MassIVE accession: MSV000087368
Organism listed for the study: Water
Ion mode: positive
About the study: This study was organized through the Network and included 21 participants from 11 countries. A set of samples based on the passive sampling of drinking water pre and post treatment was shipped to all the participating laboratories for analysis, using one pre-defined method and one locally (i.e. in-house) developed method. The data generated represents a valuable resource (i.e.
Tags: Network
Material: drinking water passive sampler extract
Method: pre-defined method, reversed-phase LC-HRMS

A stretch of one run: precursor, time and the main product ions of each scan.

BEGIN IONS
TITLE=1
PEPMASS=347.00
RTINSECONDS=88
60.055 4
73.046 10
87.044 6
88.075 6
89.059 6
98.062 4
98.984 100
98.990 13
100.074 6
103.074 32
103.076 26
103.078 10
103.080 6
104.078 6
152.062 8
165.072 8
167.088 4
171.083 4
173.077 4
174.102 4
177.097 4
177.101 4
178.084 4
178.099 4
185.056 4
185.091 4
193.119 4
220.104 4
223.084 4
228.090 4
229.039 10
233.051 4
247.048 6
247.051 6
247.054 6
341.093 11
END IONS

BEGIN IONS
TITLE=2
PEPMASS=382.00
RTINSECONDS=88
71.087 6
73.046 26
73.052 6
101.060 10
101.062 8
111.042 14
129.054 14
129.056 6
141.064 6
142.937 12
142.939 10
142.942 8
149.023 26
149.026 16
164.920 100
164.928 13
164.930 13
166.914 6
180.889 6
180.894 22
180.900 10
264.866 6
266.976 4
266.998 27
267.003 17
267.006 10
268.001 6
268.992 6
268.996 6
268.999 6
281.050 6
281.054 10
327.070 8
327.078 14
327.081 10
327.085 12
END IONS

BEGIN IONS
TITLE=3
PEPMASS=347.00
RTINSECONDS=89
70.067 5
73.047 8
73.049 8
82.065 8
86.056 5
86.059 5
87.044 8
87.045 8
91.055 8
91.057 8
98.983 100
100.989 8
103.073 31
103.075 39
103.079 11
103.089 6
125.081 5
151.049 8
152.062 8
152.063 8
152.067 8
153.074 8
165.068 11
166.077 8
167.088 11
167.122 11
176.081 8
178.061 5
192.049 5
229.043 13
247.053 11
326.969 8
341.091 11
341.095 11
341.099 8
342.097 8
END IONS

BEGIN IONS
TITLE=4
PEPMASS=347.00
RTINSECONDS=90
60.056 4
73.046 6
73.050 8
87.043 8
87.046 8
91.055 6
98.983 100
100.077 6
101.095 6
103.075 40
103.078 15
103.081 9
104.078 6
136.075 6
152.060 6
152.062 15
165.073 8
166.076 6
167.084 6
167.087 6
167.117 11
167.120 11
191.082 6
209.130 8
215.026 6
228.093 6
229.038 8
229.044 8
229.045 8
248.102 4
266.998 8
341.086 8
341.092 13
341.098 11
341.103 6
341.105 6
END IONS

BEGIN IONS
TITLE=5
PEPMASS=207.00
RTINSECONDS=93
68.049 65
68.052 47
70.065 100
70.068 31
72.081 31
77.039 46
79.054 63
80.049 40
82.027 33
82.064 46
82.065 62
83.060 73
84.044 62
86.061 35
91.053 51
91.056 37
94.064 35
95.061 40
96.042 56
96.045 42
98.061 34
102.055 30
106.066 31
107.048 31
108.044 41
108.081 40
110.059 47
111.056 32
122.058 37
122.061 56
132.081 30
135.043 33
136.039 30
136.076 38
191.002 88
191.004 40
END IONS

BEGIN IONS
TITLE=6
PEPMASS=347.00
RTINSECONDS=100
71.087 5
73.046 10
83.049 5
87.043 8
98.980 14
98.984 100
100.988 5
103.075 41
103.078 11
128.068 5
133.064 5
134.061 5
135.043 5
136.076 5
137.058 5
138.057 7
139.051 5
141.063 5
149.059 7
152.059 7
152.064 10
153.068 5
161.096 5
163.039 5
165.068 8
190.086 5
190.102 5
202.050 5
207.045 5
229.040 7
229.045 8
266.996 7
282.158 8
341.090 11
341.097 8
342.095 5
END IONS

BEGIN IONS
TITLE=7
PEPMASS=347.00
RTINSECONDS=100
73.046 8
87.044 5
87.045 5
98.984 100
100.988 4
101.095 3
103.075 31
103.078 14
152.062 4
152.071 4
153.065 4
165.069 5
167.082 4
167.085 4
167.086 4
173.096 4
191.116 4
206.080 4
215.026 4
216.102 3
218.085 3
220.094 3
224.056 3
228.088 3
228.092 4
228.095 4
229.040 11
229.084 4
231.072 4
247.054 4
266.999 4
271.073 4
327.076 4
341.088 5
341.095 7
341.099 7
END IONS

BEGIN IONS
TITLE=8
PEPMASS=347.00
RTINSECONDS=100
73.046 8
73.048 8
87.043 7
87.045 8
89.059 8
91.056 5
98.983 100
98.985 92
98.989 16
100.988 7
101.096 8
103.074 31
103.078 17
110.059 5
112.039 5
122.062 5
124.078 3
125.071 3
125.082 3
136.079 5
152.062 5
152.071 5
166.078 5
167.088 5
175.075 5
183.084 5
228.090 5
229.040 5
229.042 5
230.084 5
247.053 5
265.062 5
341.090 8
341.097 10
341.105 7
342.099 5
END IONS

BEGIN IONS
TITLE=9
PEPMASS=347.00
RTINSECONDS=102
73.045 6
73.047 8
87.042 6
98.059 9
98.984 100
98.987 30
101.096 4
103.075 27
103.077 21
103.081 4
138.090 4
152.060 6
152.062 6
152.065 10
163.135 4
165.063 4
165.069 8
165.075 6
166.076 6
167.087 6
175.076 4
181.063 6
215.025 8
228.095 6
229.041 8
229.042 8
229.045 8
229.096 6
247.058 8
265.059 6
266.065 6
267.000 8
326.971 6
341.088 8
341.092 16
341.098 10
END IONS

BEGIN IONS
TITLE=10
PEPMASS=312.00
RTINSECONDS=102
69.033 2
69.070 4
77.038 4
83.084 2
98.984 100
110.060 2
137.022 2
148.041 2
152.063 4
153.066 4
153.068 4
153.070 11
153.084 2
154.077 2
168.059 2
171.083 3
174.989 3
174.991 3
174.994 2
174.997 2
215.021 4
215.024 5
215.027 3
215.041 2
233.032 3
233.036 3
233.037 3
234.040 3
248.987 4
251.043 3
251.046 4
251.049 4
251.053 3
265.019 3
265.020 3
281.052 4
END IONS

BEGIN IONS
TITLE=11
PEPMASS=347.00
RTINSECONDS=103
73.046 9
73.048 5
80.972 3
80.974 3
80.975 3
87.046 6
89.059 3
89.061 3
91.054 5
98.984 100
101.095 6
103.073 18
103.075 32
104.081 3
148.074 5
148.075 5
152.062 8
152.063 8
153.073 3
159.043 3
165.070 6
167.084 3
168.088 3
177.093 3
215.032 5
228.096 6
229.039 5
229.042 6
229.045 6
247.049 5
247.051 5
267.002 5
341.087 8
341.091 11
341.103 5
342.095 5
END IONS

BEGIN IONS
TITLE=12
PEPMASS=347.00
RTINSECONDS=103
73.048 8
87.044 10
87.046 6
89.059 8
91.054 6
98.980 13
98.984 100
98.990 18
100.989 8
103.076 19
103.078 14
113.061 4
133.073 4
133.102 4
151.052 6
152.063 6
154.072 6
165.068 6
165.071 10
166.076 6
167.082 10
175.016 6
177.064 4
178.087 4
196.869 6
215.023 6
229.040 12
229.045 10
233.033 6
243.055 6
247.051 6
265.060 8
265.069 4
267.003 8
341.090 8
341.095 14
END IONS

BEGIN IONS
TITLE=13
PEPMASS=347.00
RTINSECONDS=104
60.055 3
73.047 10
74.051 3
80.973 5
80.975 5
87.044 10
89.059 7
91.051 3
91.056 10
95.086 3
98.984 100
101.096 5
103.075 58
109.100 3
113.070 3
114.090 3
119.068 3
152.061 12
152.063 12
152.077 3
153.065 5
163.136 3
165.069 5
165.073 5
167.085 5
167.086 5
215.026 5
228.095 7
229.036 5
229.042 9
229.043 9
247.048 5
266.999 9
341.080 4
341.089 7
341.093 14
END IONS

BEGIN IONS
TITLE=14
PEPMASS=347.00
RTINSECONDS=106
60.054 4
65.038 4
73.048 4
89.059 9
91.054 9
98.984 100
100.988 9
103.074 39
103.079 12
152.061 11
152.063 7
152.066 4
153.063 4
153.068 4
165.067 9
165.071 9
166.076 4
166.080 4
167.088 4
215.025 7
215.071 4
223.097 4
228.095 7
229.041 7
229.044 11
247.053 7
250.966 4
251.048 4
265.057 4
267.003 7
341.086 7
341.094 20
342.091 4
342.095 7
END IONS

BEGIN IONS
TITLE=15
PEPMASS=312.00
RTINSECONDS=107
77.037 3
79.054 3
98.984 100
152.061 7
152.063 4
153.069 6
174.993 3
215.026 10
215.029 7
215.034 2
216.028 2
228.093 4
229.101 3
233.031 3
233.033 3
233.037 3
233.039 3
248.989 4
251.048 10
251.051 4
265.017 5
281.049 3
281.050 3
281.052 3
END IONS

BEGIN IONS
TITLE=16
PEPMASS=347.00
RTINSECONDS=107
73.046 5
73.048 5
80.971 3
80.973 4
80.975 3
87.044 15
89.059 5
91.053 9
98.984 100
100.988 3
100.990 5
103.077 28
103.081 4
103.084 4
103.087 6
104.079 3
107.068 3
107.071 3
119.071 3
119.074 3
152.061 9
165.069 5
166.080 7
215.022 4
228.095 5
229.037 8
229.040 5
229.042 5
229.045 5
247.050 4
265.059 4
283.162 5
341.088 5
341.093 8
341.097 8
342.102 4
END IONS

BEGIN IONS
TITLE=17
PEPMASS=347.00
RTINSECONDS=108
73.045 11
73.047 4
74.046 4
77.041 4
80.974 4
84.079 4
87.044 13
87.046 7
98.980 13
98.984 100
98.987 51
100.989 4
101.095 9
103.075 25
103.077 37
103.080 7
113.057 4
121.101 4
152.059 4
152.062 7
153.073 7
165.068 7
165.072 7
166.071 4
166.074 4
166.087 4
167.084 4
229.040 7
229.042 7
229.043 7
243.055 4
266.996 7
282.160 9
341.092 9
341.094 9
341.097 17
END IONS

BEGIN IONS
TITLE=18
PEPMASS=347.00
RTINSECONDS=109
73.046 12
87.044 12
87.046 4
89.059 4
98.984 100
98.987 59
103.074 33
103.076 53
103.082 9
103.085 7
107.050 4
107.069 4
109.099 4
119.069 4
152.059 6
152.063 8
163.133 4
164.875 4
165.069 10
165.070 10
167.084 8
167.086 4
167.088 4
167.089 4
180.899 4
182.073 4
228.090 6
229.043 8
233.034 4
243.055 4
243.117 4
247.050 4
266.999 6
341.091 8
341.093 8
341.095 8
END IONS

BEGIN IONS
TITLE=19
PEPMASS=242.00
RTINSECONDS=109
67.053 5
69.038 5
69.070 5
71.084 7
72.936 5
73.046 15
77.038 17
80.975 7
84.045 5
91.055 5
98.983 100
98.989 17
105.070 7
113.966 7
141.069 7
145.099 5
152.061 5
159.117 5
160.099 5
179.108 5
179.110 5
191.002 5
193.004 5
198.929 5
205.053 5
207.036 5
207.038 5
209.035 5
211.008 5
235.168 5
END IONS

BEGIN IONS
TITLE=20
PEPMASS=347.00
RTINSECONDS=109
73.046 14
87.044 7
87.045 7
87.047 7
91.054 13
98.984 100
98.990 14
101.095 12
103.074 37
103.076 35
103.078 22
151.053 7
152.059 14
152.062 24
165.066 7
165.069 26
165.072 7
166.075 12
166.080 7
167.084 9
167.086 7
215.024 7
215.027 7
228.094 12
229.037 12
229.040 22
229.045 17
247.049 9
247.053 9
265.060 16
326.967 9
341.086 12
341.089 22
341.099 22
341.103 9
342.095 9
END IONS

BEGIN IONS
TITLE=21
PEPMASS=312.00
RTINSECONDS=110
71.086 3
77.038 3
80.974 4
83.085 3
98.984 100
98.987 64
100.990 3
111.120 3
152.061 9
152.063 7
153.069 6
153.073 7
168.055 4
168.059 4
180.870 3
180.895 3
199.077 3
207.032 3
207.035 3
208.030 3
212.844 3
215.026 13
215.029 4
215.031 4
221.085 3
229.102 4
233.033 7
233.037 9
233.042 4
248.984 4
251.045 4
251.048 7
265.017 6
265.022 6
281.052 6
283.050 4
END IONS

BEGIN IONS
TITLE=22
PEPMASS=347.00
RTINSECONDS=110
71.086 5
73.046 5
73.048 5
73.050 5
87.044 12
87.046 8
89.062 7
91.054 5
98.982 55
98.984 100
103.074 45
103.076 45
103.078 21
104.079 7
119.070 5
152.061 10
152.063 12
153.072 5
165.069 12
166.078 5
167.085 7
167.086 7
229.040 12
229.043 7
229.047 7
247.048 7
247.056 7
266.996 10
282.164 7
332.280 5
341.075 5
341.088 15
341.093 28
341.101 15
341.109 5
342.097 12
END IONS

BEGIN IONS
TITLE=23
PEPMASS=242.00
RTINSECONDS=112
67.053 4
73.046 19
73.048 10
73.052 4
73.057 4
79.053 8
80.973 12
80.975 6
93.068 4
95.014 4
95.084 6
98.984 100
105.029 4
105.033 4
105.037 4
105.067 4
107.086 6
114.092 4
120.055 8
127.053 4
134.094 4
147.062 4
147.067 4
149.023 6
190.999 6
192.002 6
192.998 8
207.028 4
207.032 4
207.034 4
207.037 4
END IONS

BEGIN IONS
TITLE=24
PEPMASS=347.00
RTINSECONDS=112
73.047 8
91.053 8
91.056 8
95.055 5
98.983 100
98.985 98
98.989 14
100.987 8
101.096 5
103.076 36
149.021 5
152.058 10
152.062 13
152.066 8
153.064 5
165.068 10
166.075 10
166.078 8
167.084 15
167.088 5
215.024 10
229.037 10
229.043 18
244.126 5
247.051 5
247.053 5
247.058 5
265.059 5
265.060 5
265.062 5
266.996 5
282.157 8
327.076 8
327.078 8
341.095 18
341.110 8
END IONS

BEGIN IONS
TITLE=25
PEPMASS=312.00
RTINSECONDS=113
73.046 2
77.038 3
98.984 100
152.061 5
152.062 5
152.066 3
153.068 5
153.070 3
153.079 3
215.024 7
215.027 7
233.034 4
233.039 4
248.988 3
248.989 3
249.992 2
250.983 2
251.045 6
265.019 4
265.022 3
266.018 3
281.050 3
281.052 3
281.057 2
END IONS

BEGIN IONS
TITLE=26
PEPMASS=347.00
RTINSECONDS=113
71.086 7
73.048 9
87.044 7
87.046 7
98.984 100
101.098 9
103.075 31
103.088 5
104.079 3
119.070 3
136.073 3
152.062 5
152.063 5
152.064 5
163.133 3
165.069 3
166.076 7
166.079 7
166.087 3
167.085 3
167.089 3
175.938 3
228.093 7
233.037 7
247.051 3
251.048 3
255.171 3
265.055 3
265.060 3
265.064 3
267.003 5
282.163 7
327.091 3
341.093 16
END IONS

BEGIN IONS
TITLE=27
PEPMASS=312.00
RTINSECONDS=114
69.070 3
73.049 3
77.038 3
80.974 3
80.975 3
80.977 3
98.984 100
100.989 3
152.059 3
152.063 5
153.068 4
153.070 3
153.074 3
174.990 4
174.993 3
174.997 3
176.992 3
207.030 3
215.024 6
215.026 6
215.030 3
229.097 3
229.103 3
233.034 3
233.036 3
248.987 3
248.991 3
251.046 3
251.049 3
251.053 3
265.019 5
265.022 3
265.027 3
281.055 3
282.055 3
END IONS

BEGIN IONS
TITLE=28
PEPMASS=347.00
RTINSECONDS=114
73.046 23
75.044 5
79.012 5
83.084 5
87.041 5
87.043 5
87.045 8
98.984 100
98.990 15
103.075 43
103.077 43
103.080 8
133.100 5
152.061 15
163.136 5
165.069 8
166.077 8
215.023 5
215.026 8
228.093 10
229.039 10
229.042 8
229.043 8
233.045 5
247.051 5
247.061 5
265.059 5
267.001 8
267.004 8
282.162 8
326.967 5
327.083 5
341.022 5
341.095 15
341.101 5
342.096 8
END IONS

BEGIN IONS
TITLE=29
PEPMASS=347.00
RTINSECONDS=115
71.087 4
73.046 8
73.050 6
80.974 8
87.044 8
89.060 8
98.985 100
101.062 4
101.093 4
101.095 4
103.074 29
103.076 29
103.082 7
104.079 8
152.059 8
152.062 6
152.064 4
152.066 4
154.073 4
165.069 8
166.074 6
166.082 4
175.015 4
212.844 6
229.040 8
229.043 13
247.056 6
256.126 4
265.059 4
265.062 6
265.065 4
266.993 4
266.999 8
341.093 17
341.097 17
342.099 8
END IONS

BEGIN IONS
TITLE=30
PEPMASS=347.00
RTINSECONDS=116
69.071 6
71.087 4
73.046 10
73.049 10
87.045 12
91.055 8
98.984 100
100.989 4
103.076 40
103.082 6
119.071 4
152.062 10
152.066 4
152.067 4
165.068 4
165.072 8
166.080 4
167.084 6
167.086 8
215.027 6
219.851 4
228.070 4
228.095 4
229.031 4
229.037 6
229.042 8
229.108 4
230.047 4
247.051 10
266.999 6
282.162 6
341.093 18
341.099 10
341.103 8
341.105 8
342.097 6
END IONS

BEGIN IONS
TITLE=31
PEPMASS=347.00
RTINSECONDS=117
69.070 5
71.084 5
73.043 5
73.048 13
87.044 13
87.045 10
89.059 13
91.053 10
98.983 85
98.985 100
98.991 14
101.094 8
103.070 5
103.075 37
103.078 27
104.080 8
119.074 5
145.064 5
152.058 5
152.064 8
165.066 5
165.069 13
165.072 5
167.085 8
182.072 8
196.875 5
228.098 8
229.039 8
229.042 10
247.049 8
247.054 10
267.003 10
341.091 13
341.095 15
341.103 8
342.104 8
END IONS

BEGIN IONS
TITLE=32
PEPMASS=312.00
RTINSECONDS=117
77.037 5
98.984 100
152.061 9
153.068 12
153.073 3
154.072 3
154.073 3
207.034 5
215.025 10
215.027 7
228.092 5
229.094 3
233.033 3
248.984 5
248.988 3
248.989 3
248.991 3
249.988 3
251.043 5
251.048 7
265.017 3
265.019 3
265.020 3
265.024 3
267.019 3
281.050 3
END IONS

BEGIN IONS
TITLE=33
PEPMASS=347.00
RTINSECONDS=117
71.085 7
73.046 7
73.048 5
73.058 3
80.974 7
87.044 8
91.053 7
91.055 5
98.984 100
101.096 7
103.075 33
104.078 5
109.104 3
111.050 3
119.070 3
137.133 3
151.052 3
152.061 5
152.063 7
152.066 5
165.067 8
166.075 3
167.086 5
229.039 10
229.045 7
233.034 5
247.046 5
265.062 8
266.996 5
267.001 8
282.160 7
327.074 5
341.088 5
341.090 5
341.095 11
342.099 8
END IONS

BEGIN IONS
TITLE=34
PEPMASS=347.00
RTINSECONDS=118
73.043 7
73.048 9
87.043 9
87.045 7
87.048 5
91.053 7
91.056 7
98.983 95
98.985 100
98.987 47
98.990 13
101.095 7
103.074 51
103.076 36
103.078 14
103.082 10
111.046 5
152.062 11
152.067 5
153.064 5
163.075 5
165.069 7
166.078 9
175.077 5
185.097 5
196.866 5
228.095 9
229.039 7
229.043 5
254.868 7
267.001 7
324.987 7
326.963 7
341.093 21
341.097 9
341.099 9
END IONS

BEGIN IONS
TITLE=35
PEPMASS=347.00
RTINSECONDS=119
73.046 9
74.045 4
87.042 7
98.984 100
98.987 43
103.073 19
103.075 31
104.077 4
104.079 4
107.070 4
152.033 4
152.063 9
152.064 9
166.075 7
167.086 7
229.043 13
229.046 4
229.048 4
247.050 7
257.045 4
266.998 9
282.160 7
324.985 7
327.074 4
341.025 5
341.084 7
341.093 7
341.099 11
342.104 4
END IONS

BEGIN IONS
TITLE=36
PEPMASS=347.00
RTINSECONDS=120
73.047 15
87.044 17
91.053 10
91.060 7
98.984 100
98.987 44
103.076 36
151.058 5
152.059 5
152.063 12
163.133 5
165.068 10
165.072 7
166.076 7
167.086 7
176.988 5
182.072 5
215.023 5
215.025 5
215.029 5
228.092 5
228.095 5
229.033 5
229.039 10
229.045 10
229.054 5
229.193 5
247.051 5
247.054 5
250.967 5
267.001 7
267.006 7
267.999 7
341.092 15
341.095 20
341.101 7
END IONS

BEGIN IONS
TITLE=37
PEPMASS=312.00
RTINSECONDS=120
71.085 4
73.046 4
77.039 6
80.975 3
98.984 100
98.988 23
109.102 3
121.102 3
133.101 3
137.022 3
151.053 3
152.062 9
152.066 3
153.069 11
153.072 4
153.073 4
153.074 4
215.026 16
215.035 3
229.101 4
229.102 4
233.036 4
233.038 4
233.039 4
248.986 6
248.991 6
249.990 4
251.043 6
251.048 11
251.053 7
265.017 4
265.021 4
265.022 4
265.024 4
281.052 4
283.045 4
END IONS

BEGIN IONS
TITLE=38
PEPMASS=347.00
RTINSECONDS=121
73.046 11
87.043 24
87.047 9
91.054 15
98.984 100
98.990 25
103.076 39
152.061 11
152.063 13
152.066 7
153.071 7
165.068 9
165.072 11
166.078 9
166.083 7
167.082 7
167.089 7
172.863 4
196.866 4
212.842 4
215.026 4
215.027 4
228.092 7
228.095 7
229.039 11
229.042 15
229.057 7
230.042 7
247.046 7
247.051 9
265.064 7
266.999 13
341.091 18
341.095 20
341.103 4
342.095 7
END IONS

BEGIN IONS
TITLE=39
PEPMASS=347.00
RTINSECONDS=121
73.046 10
73.050 4
73.052 4
87.043 8
87.045 8
89.059 4
91.053 4
91.055 4
98.984 100
98.988 25
103.073 22
103.075 38
103.079 12
152.061 13
152.063 6
152.068 4
163.131 8
165.069 11
166.076 4
166.079 4
167.086 6
167.089 6
176.988 6
185.095 4
215.022 4
215.032 4
228.092 4
228.096 6
229.039 8
267.003 8
282.162 6
341.090 11
341.091 11
341.095 13
341.101 6
342.100 6
END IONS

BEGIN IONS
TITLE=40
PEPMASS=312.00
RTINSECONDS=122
69.070 3
73.045 3
77.020 3
77.036 3
77.039 4
81.070 4
98.984 100
122.997 3
152.061 6
152.063 10
153.069 5
161.056 3
168.055 3
174.990 4
207.032 5
208.033 3
215.017 3
215.020 3
215.022 3
215.025 9
215.026 9
221.085 3
228.098 4
228.099 4
233.036 5
233.044 3
234.035 3
234.040 3
248.986 4
248.991 4
251.042 6
251.045 4
251.047 4
251.050 5
265.016 6
265.021 8
END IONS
